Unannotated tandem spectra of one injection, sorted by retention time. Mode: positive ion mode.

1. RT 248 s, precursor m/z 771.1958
• 497.3089 → 21
• 496.3137 → 45
• 495.3054 → 178
• 437.2657 → 23
• 317.0540 → 111
• 301.0644 → 23
• 288.0478 → 38
• 287.0432 → 282
• 184.0563 → 22
• 178.0385 → 74
• 177.0342 → 1000
• 165.0347 → 29
• 148.0253 → 45
• 147.0211 → 635
• 146.0082 → 22
• 145.0060 → 183
• 119.0238 → 29

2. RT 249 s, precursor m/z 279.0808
• 279.0808 → 720
• 277.2047 → 62
• 221.0457 → 30
• 220.0446 → 83
• 219.0404 → 820
• 202.0314 → 132
• 201.0283 → 1000
• 183.0182 → 25
• 173.0315 → 149
• 171.0187 → 32
• 165.0018 → 31
• 147.0947 → 33
• 133.0753 → 30
• 129.0421 → 42
• 107.0579 → 30
• 105.0408 → 35
• 95.0566 → 32
• 79.0216 → 31

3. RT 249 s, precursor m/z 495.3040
• 495.3048 → 1000
• 493.2997 → 68
• 493.2701 → 62
• 439.2735 → 67
• 438.2661 → 133
• 437.2607 → 607
• 335.2496 → 98
• 211.1285 → 37
• 173.1118 → 42
• 159.0941 → 40
• 149.1092 → 43
• 147.0933 → 40
• 147.0213 → 43
• 133.0766 → 54
• 109.0733 → 61
• 109.0375 → 42
• 107.0594 → 49
• 95.0558 → 37

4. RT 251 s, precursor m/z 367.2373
• 367.2378 → 1000
• 365.2234 → 103
• 303.1869 → 60
• 226.1675 → 84
• 201.1465 → 54
• 194.1344 → 58
• 191.0854 → 62
• 189.1081 → 57
• 185.1120 → 90
• 167.0841 → 160
• 163.0889 → 94
• 152.0924 → 62
• 147.0212 → 188
• 145.0800 → 54
• 135.0907 → 78
• 121.0750 → 82
• 119.0587 → 58
• 107.0570 → 99

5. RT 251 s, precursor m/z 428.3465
• 428.3469 → 579
• 372.3098 → 32
• 371.3071 → 272
• 370.3021 → 1000
• 201.1112 → 35
• 173.1103 → 34
• 163.1267 → 34
• 161.1115 → 41
• 159.0965 → 51
• 149.1102 → 35
• 147.0951 → 70
• 147.0217 → 54
• 143.0631 → 39
• 135.0931 → 34
• 131.0610 → 34
• 123.0915 → 34
• 121.0757 → 54
• 96.0527 → 42

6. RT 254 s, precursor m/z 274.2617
• 274.2614 → 1000
• 257.2512 → 26
• 256.2492 → 161
• 243.0486 → 15
• 230.2316 → 36
• 215.1237 → 12
• 185.1136 → 9
• 159.0951 → 16
• 145.0778 → 10
• 131.0592 → 13
• 109.0723 → 11
• 106.0595 → 61
• 102.0634 → 40
• 95.0567 → 12
• 89.0488 → 9
• 88.0458 → 107
• 79.0216 → 16
• 70.0338 → 17

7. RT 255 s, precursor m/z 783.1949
• 497.3192 → 22
• 302.0647 → 28
• 301.0591 → 143
• 287.0428 → 55
• 178.0387 → 31
• 177.0346 → 303
• 149.0321 → 28
• 148.0246 → 70
• 147.0213 → 1000
• 145.0046 → 48
• 119.0235 → 47

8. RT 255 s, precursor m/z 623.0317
• 623.0320 → 1000
• 558.0151 → 347
• 541.0061 → 99
• 540.0041 → 939
• 478.9871 → 45
• 477.9854 → 395
• 475.9901 → 223
• 457.9805 → 64
• 455.9817 → 189
• 415.9673 → 143
• 413.9693 → 129
• 393.9647 → 248
• 353.9468 → 50
• 351.9507 → 91
• 333.9419 → 47
• 331.9439 → 126
• 289.9312 → 58
• 287.9366 → 47

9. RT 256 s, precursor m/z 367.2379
• 367.2362 → 1000
• 365.2230 → 81
• 225.0213 → 33
• 213.1104 → 33
• 191.0824 → 36
• 183.0957 → 34
• 177.1092 → 45
• 173.1117 → 33
• 167.0896 → 43
• 165.0680 → 32
• 161.0718 → 32
• 159.0932 → 60
• 140.1195 → 38
• 133.0761 → 113
• 131.0592 → 35
• 109.0704 → 37
• 95.0566 → 34
• 81.0382 → 45

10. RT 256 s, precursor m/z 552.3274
• 535.1009 → 40
• 521.0859 → 42
• 464.2401 → 22
• 428.0758 → 22
• 427.0751 → 59
• 402.1003 → 29
• 401.0954 → 86
• 284.0558 → 43
• 185.0567 → 52
• 184.0542 → 1000
• 124.9741 → 31
• 104.0790 → 41

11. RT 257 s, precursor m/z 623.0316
• 623.0321 → 1000
• 558.0154 → 307
• 541.0071 → 100
• 540.0046 → 970
• 477.9857 → 392
• 475.9898 → 214
• 457.9801 → 57
• 455.9829 → 215
• 415.9669 → 148
• 413.9706 → 129
• 395.9609 → 44
• 393.9642 → 237
• 373.9557 → 44
• 353.9463 → 50
• 351.9532 → 86
• 333.9416 → 43
• 331.9444 → 123
• 289.9318 → 55

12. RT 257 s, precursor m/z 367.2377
• 367.2380 → 1000
• 365.2231 → 86
• 253.1795 → 52
• 243.1947 → 40
• 227.1310 → 47
• 211.1363 → 45
• 195.0810 → 47
• 187.1263 → 43
• 182.0822 → 36
• 167.0856 → 37
• 161.1103 → 45
• 149.0721 → 73
• 133.0764 → 66
• 123.0914 → 46
• 109.0728 → 40
• 107.0565 → 49
• 95.0567 → 40
• 93.0415 → 70

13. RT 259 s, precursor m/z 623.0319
• 623.0315 → 1000
• 558.0148 → 286
• 541.0078 → 99
• 540.0040 → 913
• 478.9839 → 43
• 477.9855 → 333
• 475.9897 → 226
• 457.9768 → 59
• 455.9828 → 189
• 415.9674 → 124
• 413.9709 → 127
• 393.9621 → 200
• 373.9568 → 45
• 351.9523 → 89
• 333.9406 → 42
• 331.9442 → 112
• 289.9329 → 52
• 269.9241 → 42

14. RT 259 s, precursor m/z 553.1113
• 553.1114 → 1000
• 551.3348 → 33
• 551.2555 → 36
• 550.3422 → 38
• 535.1008 → 48
• 521.0871 → 40
• 518.3209 → 56
• 427.0766 → 47
• 424.2028 → 97
• 401.0958 → 96
• 337.2641 → 60
• 331.0923 → 31
• 312.1102 → 53
• 256.0789 → 46
• 185.0575 → 58
• 184.0539 → 903
• 104.0786 → 160
• 86.0660 → 42

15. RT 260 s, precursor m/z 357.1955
• 357.1956 → 1000
• 299.1900 → 40
• 254.1852 → 54
• 253.1812 → 258
• 212.1340 → 27
• 211.1309 → 145
• 197.1152 → 72
• 185.1128 → 27
• 183.0980 → 30
• 173.1124 → 32
• 171.0941 → 30
• 161.1109 → 28
• 159.0964 → 58
• 157.0774 → 32
• 155.0642 → 101
• 137.0722 → 35
• 133.0778 → 57
• 131.0621 → 55

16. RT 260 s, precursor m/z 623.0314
• 623.0313 → 1000
• 559.0201 → 42
• 558.0154 → 276
• 541.0060 → 97
• 540.0044 → 906
• 477.9861 → 332
• 475.9901 → 195
• 457.9784 → 58
• 455.9833 → 153
• 415.9664 → 91
• 413.9711 → 110
• 395.9592 → 49
• 393.9644 → 198
• 373.9561 → 40
• 351.9510 → 75
• 331.9452 → 88
• 289.9331 → 52
• 125.9661 → 39

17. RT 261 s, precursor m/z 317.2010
• 317.2004 → 70
• 271.1929 → 95
• 253.1812 → 66
• 201.1459 → 103
• 197.1149 → 79
• 195.0839 → 70
• 189.1082 → 64
• 163.0901 → 107
• 159.0955 → 82
• 150.0775 → 96
• 149.0735 → 1000
• 147.0942 → 82
• 147.0565 → 78
• 145.0779 → 73
• 131.0601 → 109
• 121.0750 → 142
• 119.0592 → 83
• 107.0584 → 83

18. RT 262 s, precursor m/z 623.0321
• 623.0315 → 1000
• 558.0149 → 300
• 541.0059 → 85
• 540.0042 → 868
• 477.9854 → 332
• 475.9890 → 174
• 457.9796 → 61
• 455.9829 → 173
• 415.9652 → 95
• 413.9715 → 124
• 395.9622 → 41
• 393.9656 → 186
• 351.9523 → 72
• 331.9449 → 97
• 311.9370 → 42
• 289.9319 → 58
• 287.9350 → 40
• 269.9243 → 40

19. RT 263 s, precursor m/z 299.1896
• 299.1883 → 363
• 284.1639 → 64
• 253.1810 → 32
• 197.1151 → 107
• 185.1129 → 36
• 171.0943 → 42
• 169.0815 → 88
• 159.0955 → 34
• 157.0798 → 35
• 147.0936 → 69
• 146.0815 → 84
• 145.0782 → 1000
• 143.0623 → 30
• 131.0608 → 88
• 130.0532 → 38
• 121.0758 → 30
• 119.0591 → 25
• 105.0422 → 47

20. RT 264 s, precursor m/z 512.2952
• 509.3165 → 66
• 509.2834 → 82
• 371.2712 → 127
• 352.1432 → 63
• 338.2677 → 213
• 337.2646 → 1000
• 329.0569 → 83
• 242.1315 → 78
• 241.1280 → 190
• 229.1268 → 86
• 198.1311 → 84
• 180.1190 → 180
• 161.1124 → 61
• 129.0312 → 76
• 121.0741 → 72
• 109.0737 → 125
• 95.0560 → 78
• 81.0386 → 76

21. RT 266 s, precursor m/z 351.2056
• 351.2023 → 150
• 349.1880 → 111
• 285.1726 → 176
• 263.1134 → 183
• 257.1751 → 87
• 213.1120 → 92
• 207.0820 → 1000
• 197.1145 → 123
• 187.1288 → 82
• 182.0896 → 86
• 181.0672 → 81
• 163.0875 → 88
• 145.0772 → 139
• 135.0568 → 84
• 131.0596 → 94
• 119.0568 → 133
• 107.0572 → 107
• 105.0419 → 118

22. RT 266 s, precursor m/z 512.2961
• 510.2816 → 111
• 509.3251 → 119
• 509.2854 → 129
• 371.2701 → 146
• 352.1401 → 135
• 338.2679 → 218
• 337.2657 → 1000
• 306.2673 → 114
• 263.2225 → 102
• 241.1280 → 181
• 229.1266 → 247
• 180.1180 → 267
• 175.1279 → 108
• 168.1540 → 150
• 119.0577 → 109
• 109.0747 → 215
• 105.0433 → 109
• 95.0566 → 113

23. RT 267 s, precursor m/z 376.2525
• 376.2517 → 1000
• 358.2437 → 36
• 303.1769 → 46
• 302.1759 → 301
• 294.1806 → 16
• 293.1758 → 173
• 292.1910 → 290
• 276.1674 → 18
• 275.1638 → 85
• 274.1794 → 19
• 219.1015 → 25
• 218.1127 → 91
• 209.1104 → 178
• 208.1277 → 44
• 191.1003 → 19
• 126.0300 → 32
• 125.0472 → 19
• 95.0557 → 12

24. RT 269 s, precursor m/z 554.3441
• 554.3459 → 48
• 520.3372 → 57
• 425.2102 → 43
• 424.2037 → 197
• 406.1929 → 35
• 312.1104 → 59
• 299.1005 → 22
• 256.0813 → 32
• 185.0581 → 69
• 184.0539 → 1000
• 124.9740 → 38
• 104.0788 → 195
• 86.0661 → 22

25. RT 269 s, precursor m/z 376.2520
• 376.2538 → 1000
• 358.2357 → 32
• 303.1784 → 79
• 302.1761 → 313
• 293.1766 → 144
• 292.1916 → 360
• 276.1697 → 33
• 276.0693 → 24
• 275.1638 → 88
• 218.1116 → 54
• 209.1106 → 155
• 208.1258 → 48
• 173.0747 → 23
• 151.0880 → 29
• 145.0790 → 27
• 126.0291 → 71
• 81.0378 → 28
• 67.0204 → 29

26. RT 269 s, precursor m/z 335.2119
• 335.2110 → 286
• 333.1959 → 207
• 271.1915 → 156
• 253.1808 → 165
• 202.1510 → 148
• 201.1455 → 1000
• 199.1296 → 248
• 159.0956 → 260
• 145.0791 → 466
• 133.0769 → 223
• 131.0614 → 195
• 121.0746 → 178
• 119.0594 → 268
• 109.0746 → 304
• 107.0579 → 202
• 105.0430 → 215
• 95.0562 → 176
• 89.0300 → 410

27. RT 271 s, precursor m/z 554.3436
• 552.3496 → 71
• 551.3386 → 87
• 551.2733 → 48
• 520.3388 → 95
• 509.2701 → 38
• 425.2079 → 85
• 424.2049 → 264
• 283.1582 → 42
• 243.1156 → 46
• 184.0537 → 1000
• 177.0720 → 42
• 149.0761 → 41
• 135.0933 → 55
• 124.9761 → 43
• 123.0546 → 43
• 104.0786 → 209
• 95.0578 → 55
• 86.0658 → 43

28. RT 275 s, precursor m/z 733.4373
• 733.4369 → 1000
• 689.3758 → 8
• 673.4374 → 10
• 672.4411 → 25
• 671.4340 → 74
• 571.3788 → 10
• 527.3250 → 6
• 437.1895 → 35
• 347.0868 → 16
• 335.2087 → 6
• 184.0543 → 9

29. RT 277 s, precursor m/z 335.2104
• 335.2098 → 1000
• 271.1924 → 632
• 243.1951 → 302
• 199.1292 → 294
• 197.1133 → 346
• 185.1133 → 324
• 175.1277 → 396
• 173.1120 → 834
• 159.0943 → 260
• 147.0942 → 435
• 145.0808 → 206
• 143.0629 → 240
• 133.0773 → 252
• 131.0611 → 292
• 121.0765 → 272
• 119.0595 → 319
• 109.0732 → 227
• 105.0416 → 210

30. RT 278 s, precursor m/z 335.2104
• 335.2094 → 1000
• 271.1909 → 366
• 253.1796 → 170
• 199.1300 → 160
• 197.1137 → 177
• 185.1134 → 222
• 175.1292 → 189
• 174.1184 → 126
• 173.1116 → 575
• 171.0955 → 262
• 161.1119 → 145
• 157.0796 → 145
• 147.0940 → 252
• 145.0782 → 260
• 133.0770 → 165
• 131.0602 → 161
• 121.0745 → 187
• 109.0738 → 172

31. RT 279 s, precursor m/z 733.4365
• 733.4345 → 1000
• 731.4155 → 34
• 730.4038 → 16
• 672.4386 → 64
• 671.4331 → 79
• 383.2444 → 19
• 381.2452 → 24
• 365.2221 → 25
• 363.2015 → 27
• 353.1602 → 17
• 347.0783 → 17
• 335.2115 → 32
• 331.1788 → 22
• 318.2946 → 17
• 265.1314 → 19
• 184.0545 → 131
• 165.0688 → 16
• 135.0928 → 16

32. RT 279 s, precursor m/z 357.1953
• 357.1947 → 1000
• 355.1844 → 33
• 323.2302 → 30
• 187.1286 → 32
• 165.1078 → 32
• 147.0939 → 68
• 141.0642 → 30
• 133.0387 → 47
• 109.0750 → 40
• 107.0580 → 32
• 95.0587 → 34

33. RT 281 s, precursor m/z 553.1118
• 553.1118 → 1000
• 539.0943 → 12
• 538.0874 → 33
• 537.0785 → 9
• 521.0846 → 17
• 404.1150 → 18
• 403.1110 → 76
• 299.0433 → 23
• 286.0353 → 14
• 285.0593 → 9
• 284.0551 → 31
• 282.0384 → 10
• 271.0468 → 20
• 257.0310 → 14
• 255.0522 → 15
• 254.0450 → 9
• 184.0537 → 10
• 152.9966 → 18

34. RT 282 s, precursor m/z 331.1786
• 331.1791 → 253
• 329.0904 → 437
• 316.0513 → 78
• 315.0728 → 178
• 314.0671 → 1000
• 313.0610 → 344
• 299.0429 → 86
• 296.0565 → 329
• 285.0624 → 307
• 255.1966 → 127
• 199.1310 → 85
• 149.0378 → 110
• 147.0940 → 70
• 133.0769 → 89
• 131.0607 → 127
• 121.0745 → 73
• 109.0382 → 69
• 93.0417 → 96

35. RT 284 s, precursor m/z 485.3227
• 485.3240 → 719
• 483.3046 → 74
• 482.3264 → 168
• 469.3271 → 120
• 468.3115 → 95
• 467.3145 → 188
• 452.3218 → 197
• 451.3157 → 1000
• 433.3038 → 126
• 215.1241 → 78
• 187.1289 → 79
• 175.1281 → 78
• 173.1128 → 132
• 149.1095 → 86
• 149.0759 → 75
• 133.0771 → 175
• 119.0599 → 76
• 109.0730 → 75

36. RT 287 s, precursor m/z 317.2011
• 317.2017 → 567
• 271.1934 → 242
• 253.1802 → 385
• 215.1261 → 196
• 211.1315 → 553
• 197.1148 → 485
• 183.0977 → 235
• 173.1120 → 207
• 169.0807 → 245
• 163.0911 → 266
• 159.0953 → 230
• 155.0631 → 1000
• 149.0737 → 557
• 145.0780 → 254
• 133.0768 → 296
• 131.0611 → 286
• 123.0915 → 390
• 107.0584 → 191

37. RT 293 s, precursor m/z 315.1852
• 315.1844 → 129
• 269.1764 → 38
• 227.1262 → 71
• 213.1106 → 163
• 209.1151 → 56
• 199.0935 → 160
• 188.0966 → 132
• 187.0925 → 1000
• 173.0756 → 36
• 172.0646 → 39
• 171.0600 → 169
• 157.0432 → 63
• 147.0575 → 82
• 145.0419 → 69
• 143.0610 → 31
• 131.0611 → 56
• 129.0455 → 32
• 117.0431 → 28

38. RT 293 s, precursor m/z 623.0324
• 623.0314 → 1000
• 558.0151 → 309
• 541.0073 → 78
• 540.0040 → 912
• 477.9858 → 320
• 475.9892 → 190
• 457.9760 → 42
• 455.9834 → 162
• 415.9654 → 109
• 413.9703 → 112
• 395.9610 → 42
• 393.9637 → 175
• 351.9513 → 71
• 331.9439 → 117
• 329.9498 → 40
• 289.9314 → 54
• 125.9666 → 41

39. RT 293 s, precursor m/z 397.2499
• 397.2473 → 57
• 395.2303 → 105
• 365.2173 → 51
• 350.2295 → 56
• 349.2276 → 227
• 341.1047 → 52
• 337.1689 → 89
• 310.1584 → 59
• 309.1567 → 1000
• 224.1170 → 67
• 223.1143 → 153
• 209.0977 → 93
• 163.1275 → 51
• 161.1108 → 51
• 145.0786 → 64
• 135.0936 → 45
• 133.0763 → 81
• 81.0380 → 106

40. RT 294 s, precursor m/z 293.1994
• 293.1983 → 1000
• 249.1714 → 59
• 165.1060 → 57
• 161.1115 → 34
• 157.0798 → 44
• 151.0891 → 35
• 149.0705 → 29
• 147.0945 → 31
• 131.0633 → 47
• 121.0738 → 43
• 109.0734 → 30
• 107.0583 → 49
• 105.0429 → 103
• 95.0557 → 33
• 95.0193 → 52
• 93.0393 → 48
• 91.0238 → 97
• 79.0229 → 73

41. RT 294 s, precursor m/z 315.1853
• 315.1838 → 103
• 269.1766 → 41
• 227.1277 → 75
• 213.1107 → 155
• 209.1151 → 70
• 199.0942 → 153
• 188.0966 → 140
• 187.0926 → 1000
• 173.0764 → 40
• 171.0956 → 29
• 171.0598 → 149
• 159.0959 → 36
• 157.0433 → 55
• 147.0932 → 26
• 147.0572 → 72
• 145.0415 → 83
• 131.0613 → 62
• 117.0434 → 33

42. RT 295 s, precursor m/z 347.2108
• 347.2108 → 1000
• 345.2013 → 63
• 249.1670 → 96
• 147.0940 → 51
• 133.0810 → 51
• 123.0914 → 48
• 121.0755 → 73
• 95.0559 → 89

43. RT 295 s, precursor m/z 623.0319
• 623.0322 → 1000
• 558.0150 → 289
• 541.0061 → 94
• 540.0040 → 847
• 478.9891 → 38
• 477.9862 → 316
• 475.9911 → 181
• 457.9795 → 67
• 455.9843 → 181
• 415.9666 → 93
• 413.9716 → 124
• 395.9591 → 38
• 393.9628 → 210
• 353.9473 → 46
• 351.9514 → 70
• 331.9442 → 94
• 289.9308 → 53
• 287.9367 → 36

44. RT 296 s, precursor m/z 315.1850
• 315.1837 → 63
• 271.1902 → 40
• 227.1268 → 96
• 213.1108 → 168
• 209.1150 → 58
• 199.0929 → 120
• 188.0964 → 130
• 187.0928 → 1000
• 173.0759 → 35
• 171.0948 → 29
• 171.0602 → 140
• 159.0965 → 29
• 157.0427 → 77
• 149.0735 → 34
• 147.0569 → 74
• 145.0414 → 77
• 131.0614 → 77
• 109.0738 → 34

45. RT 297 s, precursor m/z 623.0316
• 623.0325 → 1000
• 558.0150 → 288
• 541.0073 → 92
• 540.0043 → 907
• 477.9860 → 361
• 475.9888 → 186
• 457.9780 → 62
• 455.9821 → 169
• 415.9676 → 114
• 413.9705 → 131
• 393.9629 → 195
• 353.9485 → 51
• 351.9499 → 76
• 331.9443 → 77
• 291.9272 → 43
• 289.9324 → 68

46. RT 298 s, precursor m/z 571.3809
• 571.3801 → 1000
• 553.3732 → 8
• 528.3219 → 6
• 527.3243 → 12
• 511.3794 → 8
• 510.3824 → 33
• 509.3785 → 112
• 409.3207 → 13

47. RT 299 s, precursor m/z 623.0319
• 623.0324 → 1000
• 558.0157 → 300
• 541.0075 → 98
• 540.0041 → 880
• 477.9865 → 324
• 475.9903 → 193
• 457.9805 → 50
• 455.9831 → 170
• 415.9679 → 110
• 413.9715 → 120
• 393.9636 → 168
• 373.9559 → 39
• 351.9527 → 67
• 331.9441 → 90
• 290.9140 → 39
• 289.9312 → 52
• 269.9246 → 41

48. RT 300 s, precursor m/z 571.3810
• 571.3809 → 1000
• 554.3782 → 6
• 553.3682 → 10
• 527.3272 → 12
• 511.3669 → 7
• 510.3835 → 33
• 509.3792 → 107
• 409.3264 → 8

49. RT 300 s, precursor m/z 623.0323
• 623.0319 → 1000
• 558.0153 → 280
• 541.0078 → 110
• 540.0043 → 882
• 478.9821 → 40
• 477.9853 → 322
• 475.9906 → 193
• 457.9785 → 65
• 455.9825 → 181
• 415.9667 → 110
• 413.9699 → 107
• 393.9637 → 190
• 373.9561 → 41
• 353.9463 → 49
• 351.9525 → 76
• 331.9445 → 108
• 289.9309 → 53
• 287.9373 → 38

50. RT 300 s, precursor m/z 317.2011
• 317.2011 → 286
• 271.1923 → 144
• 253.1795 → 110
• 227.1276 → 79
• 187.0933 → 72
• 163.0893 → 127
• 159.0947 → 72
• 158.9747 → 95
• 150.0770 → 87
• 149.0732 → 1000
• 147.0943 → 121
• 147.0577 → 109
• 133.0764 → 154
• 131.0594 → 66
• 109.0744 → 96
• 107.0214 → 101
• 105.0414 → 87
• 91.0241 → 70

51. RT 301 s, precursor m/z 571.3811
• 571.3810 → 1000
• 569.3389 → 6
• 553.3715 → 9
• 511.3574 → 12
• 510.3843 → 37
• 509.3790 → 111
• 409.3183 → 9
• 357.1942 → 6
• 173.1067 → 5

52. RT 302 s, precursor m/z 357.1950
• 357.1961 → 1000
• 341.2245 → 90
• 337.1697 → 163
• 330.1671 → 153
• 329.1639 → 948
• 312.2207 → 316
• 310.1806 → 162
• 305.1393 → 101
• 270.2080 → 137
• 254.1853 → 100
• 253.1834 → 311
• 197.1159 → 162
• 191.0857 → 337
• 176.0866 → 91
• 161.1116 → 109
• 159.0941 → 132
• 145.0774 → 89
• 119.0593 → 129

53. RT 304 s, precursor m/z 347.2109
• 347.2091 → 1000
• 328.2983 → 63
• 310.2981 → 111
• 221.0998 → 140
• 159.0975 → 66
• 159.0563 → 51
• 135.0935 → 68
• 133.0769 → 67
• 109.0732 → 60

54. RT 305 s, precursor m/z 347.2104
• 347.2091 → 1000
• 328.3113 → 59
• 310.2991 → 107
• 221.0952 → 53
• 147.0206 → 190
• 137.1095 → 43
• 119.0228 → 51
• 109.0747 → 51

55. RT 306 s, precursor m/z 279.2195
• 173.1124 → 97
• 149.1091 → 117
• 145.0778 → 112
• 137.1091 → 141
• 135.0926 → 141
• 133.0766 → 129
• 131.0620 → 125
• 121.0747 → 134
• 109.0733 → 262
• 107.0587 → 246
• 105.0419 → 111
• 96.0590 → 140
• 95.0565 → 1000
• 93.0398 → 344
• 91.0238 → 125
• 81.0386 → 896
• 79.0229 → 186
• 67.0207 → 382

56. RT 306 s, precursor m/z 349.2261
• 349.2258 → 1000
• 347.2111 → 261
• 239.1127 → 71
• 221.0982 → 59
• 219.1224 → 48
• 147.0943 → 68
• 147.0227 → 101
• 135.0579 → 51
• 121.0737 → 55

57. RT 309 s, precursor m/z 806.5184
• 806.5179 → 1000
• 778.5261 → 11
• 483.3020 → 16
• 472.3401 → 16
• 471.3466 → 35
• 350.2279 → 13
• 349.2270 → 17
• 335.2102 → 52
• 318.2051 → 10
• 317.2001 → 42
• 279.2203 → 17
• 271.1946 → 13
• 255.0882 → 15
• 254.0822 → 10
• 253.0726 → 24
• 247.1156 → 28
• 207.0815 → 27
• 184.0532 → 29

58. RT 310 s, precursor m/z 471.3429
• 471.3425 → 1000
• 426.3396 → 52
• 425.3351 → 141
• 407.3271 → 39
• 317.2008 → 51
• 271.1927 → 47
• 235.1538 → 129
• 217.1412 → 84
• 191.1606 → 42
• 189.1441 → 143
• 187.1285 → 32
• 177.1441 → 39
• 175.1274 → 68
• 135.0924 → 44
• 123.0909 → 31
• 121.0751 → 42
• 107.0583 → 39
• 95.0564 → 29

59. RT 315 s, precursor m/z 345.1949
• 345.1945 → 1000
• 343.2097 → 111
• 313.2038 → 71
• 284.2835 → 55
• 163.1318 → 74
• 163.0571 → 82
• 147.0935 → 57
• 105.0050 → 50
• 93.0425 → 79
• 81.0384 → 47

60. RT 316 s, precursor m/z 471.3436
• 471.3437 → 1000
• 468.2932 → 94
• 453.3290 → 104
• 425.3359 → 99
• 317.2009 → 200
• 271.1948 → 109
• 236.1576 → 87
• 235.1540 → 687
• 217.1415 → 153
• 191.1597 → 89
• 189.1453 → 320
• 177.1434 → 87
• 175.1287 → 240
• 173.1127 → 87
• 135.0927 → 155
• 133.0774 → 72
• 121.0753 → 104
• 95.0569 → 79

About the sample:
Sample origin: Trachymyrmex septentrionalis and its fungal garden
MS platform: impact HD
Material: fungus garden
Extract: dichloromethane:methanol 2:1
Latitude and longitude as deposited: 34.59 N, 78.45 W
Dataset: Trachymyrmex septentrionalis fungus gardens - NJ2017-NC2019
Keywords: Trachymyrmex septentrionalis, Fungus garden, Fungus-growing ants
